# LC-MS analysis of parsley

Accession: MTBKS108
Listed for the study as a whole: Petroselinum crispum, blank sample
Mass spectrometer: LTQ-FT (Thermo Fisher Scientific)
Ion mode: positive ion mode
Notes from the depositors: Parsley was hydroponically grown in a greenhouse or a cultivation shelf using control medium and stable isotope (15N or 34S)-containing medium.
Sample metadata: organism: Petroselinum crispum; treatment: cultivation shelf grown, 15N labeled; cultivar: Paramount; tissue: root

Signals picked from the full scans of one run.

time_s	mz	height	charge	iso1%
838	613.6925	3.6e4	-	-
841	385.1306	8.5e4	-	-
841	765.2042	6.2e4	-	-
845	231.1483	1.0e5	-	-
845	253.0633	5.9e4	-	-
845	595.1773	3.7e4	-	-
849	409.1088	4.0e4	-	-
849	335.1093	2.3e4	-	-
849	523.2038	1.5e4	-	-
853	237.0602	1.2e5	-	-
853	242.9899	9.5e4	-	-
853	601.0686	6.6e4	-	-
853	447.0154	4.6e4	-	-
853	613.1377	4.4e4	-	-
853	531.0640	4.2e4	-	-
853	187.0235	4.1e4	-	-
853	593.2048	3.5e4	-	-
853	388.1810	3.3e4	-	-
856	564.1761	1.1e5	-	-
856	223.0576	8.7e4	-	-
856	222.0606	4.7e4	-	-
856	927.2228	4.3e4	-	-
856	907.2891	3.6e4	-	-
856	441.0988	1.2e4	-	-
860	347.0816	8.5e4	-	-
860	783.2144	2.3e4	-	-
860	731.2951	2.0e4	-	-
864	201.0027	1.5e5	-	-
864	597.0369	8.0e4	-	-
864	336.9755	2.3e4	-	-
864	1045.3886	1.7e4	-	-
864	565.0892	1.1e4	-	-
867	491.1871	6.3e4	-	-
867	355.0818	3.4e4	-	-
867	596.0296	3.3e4	-	-
867	189.0882	1.5e4	-	-
871	243.1484	5.0e4	-	-
871	835.2869	3.4e4	-	-
871	704.2700	2.8e4	-	-
871	724.1974	2.7e4	-	-
